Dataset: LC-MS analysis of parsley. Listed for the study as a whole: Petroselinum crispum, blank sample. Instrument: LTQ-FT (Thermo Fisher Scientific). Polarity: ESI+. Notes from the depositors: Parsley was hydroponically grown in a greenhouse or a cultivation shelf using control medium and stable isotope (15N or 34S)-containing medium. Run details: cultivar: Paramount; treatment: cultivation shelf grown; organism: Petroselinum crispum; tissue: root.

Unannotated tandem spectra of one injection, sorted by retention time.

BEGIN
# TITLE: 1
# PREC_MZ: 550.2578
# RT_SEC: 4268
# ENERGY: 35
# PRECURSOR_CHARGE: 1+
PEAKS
    372.3167/40
    403.2883/999
    421.1433/99
    475.2501/179
    532.2726/91
END

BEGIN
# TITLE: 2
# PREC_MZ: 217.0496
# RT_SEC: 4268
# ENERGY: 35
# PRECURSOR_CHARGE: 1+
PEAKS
    160.9789/50
    173.0945/143
    189.0648/254
    201.9673/999
END

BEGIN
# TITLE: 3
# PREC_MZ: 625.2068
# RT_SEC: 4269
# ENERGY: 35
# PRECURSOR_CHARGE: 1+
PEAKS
    245.2611/88
    299.1498/180
    308.3228/109
    403.4054/94
    456.4872/108
    487.1347/537
    493.0654/96
    497.8317/94
    505.5462/105
    517.1475/196
    567.1474/298
    575.4082/81
    579.1315/180
    581.7247/125
    589.0528/96
    592.4315/245
    593.5435/186
    597.5923/85
    599.5948/112
    606.6428/372
    607.3893/999
    615.5377/194
END

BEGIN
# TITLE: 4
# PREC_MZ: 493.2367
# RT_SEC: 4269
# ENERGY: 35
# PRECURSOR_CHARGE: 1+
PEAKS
    217.0904/280
    243.1715/114
    251.1237/126
    275.1888/79
    364.1564/999
    475.3354/117
    476.3272/63
END

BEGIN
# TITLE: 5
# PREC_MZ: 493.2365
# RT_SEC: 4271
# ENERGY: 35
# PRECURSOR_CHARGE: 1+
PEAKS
    217.1245/275
    243.1913/91
    251.0301/105
    275.2260/70
    364.0813/999
    475.2670/89
    476.2972/38
END

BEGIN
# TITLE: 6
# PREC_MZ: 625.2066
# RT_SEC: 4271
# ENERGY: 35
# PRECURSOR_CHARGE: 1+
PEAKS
    351.2445/69
    363.1186/163
    403.2512/212
    420.8756/119
    428.1657/79
    477.4490/281
    483.1872/108
    487.3196/478
    495.9819/117
    501.9954/88
    504.9590/167
    516.7103/122
    534.6595/96
    551.6508/108
    567.2442/175
    581.1641/93
    587.0951/85
    603.3530/69
    606.5483/169
    607.4058/999
    615.4531/136
    616.4063/110
END

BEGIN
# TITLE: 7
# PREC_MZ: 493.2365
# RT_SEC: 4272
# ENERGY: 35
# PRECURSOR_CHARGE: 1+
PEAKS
    217.0610/381
    218.1465/48
    243.1826/96
    244.1642/36
    251.1993/155
    252.0856/32
    275.1953/60
    276.1959/34
    364.1408/999
    365.1801/432
    372.3404/30
    475.2857/84
    476.2785/112
END

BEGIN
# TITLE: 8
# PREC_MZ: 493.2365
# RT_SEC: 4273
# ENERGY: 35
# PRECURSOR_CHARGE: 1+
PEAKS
    217.1105/262
    243.1200/101
    251.1518/124
    275.1987/82
    364.1171/999
    475.1939/105
    476.3268/51
END

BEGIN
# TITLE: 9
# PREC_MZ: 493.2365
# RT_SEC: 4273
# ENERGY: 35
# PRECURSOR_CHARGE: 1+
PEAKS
    217.0446/340
    218.0473/49
    243.1458/77
    244.2340/34
    251.0776/117
    275.2038/48
    276.1212/36
    364.1204/999
    365.1180/455
    372.3735/42
    475.2625/93
    476.2617/116
    477.1891/33
END

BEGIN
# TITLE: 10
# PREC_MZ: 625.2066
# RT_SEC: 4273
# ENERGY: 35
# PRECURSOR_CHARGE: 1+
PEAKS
    299.1812/135
    351.2294/129
    363.3740/238
    404.4523/113
    447.5438/85
    469.3926/322
    487.2673/546
    505.2996/468
    516.7601/237
    551.4117/83
    556.2020/82
    579.4781/230
    581.0640/99
    584.0652/119
    592.5533/119
    595.2430/93
    598.4370/85
    604.0505/119
    606.9289/999
    607.5758/340
    608.4464/102
    610.1730/104
END

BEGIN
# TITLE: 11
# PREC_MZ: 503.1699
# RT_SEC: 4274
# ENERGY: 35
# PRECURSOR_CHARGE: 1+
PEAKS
    217.1940/128
    287.0835/141
    309.0238/327
    343.1155/110
    361.7269/247
    379.2202/226
    380.3263/218
    383.3370/193
    388.0831/106
    404.3503/508
    406.0164/201
    410.9732/106
    429.1805/141
    429.8268/231
    441.4209/187
    443.5377/203
    446.2645/106
    471.4858/601
    485.3088/731
    488.1628/999
    489.1183/285
    494.1299/459
END

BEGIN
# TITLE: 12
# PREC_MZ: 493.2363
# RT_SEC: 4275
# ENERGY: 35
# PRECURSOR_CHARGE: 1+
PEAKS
    170.9801/31
    217.0841/321
    243.2189/86
    251.1581/126
    275.1689/66
    364.1263/999
    365.2263/295
    475.2416/95
    476.2435/84
END
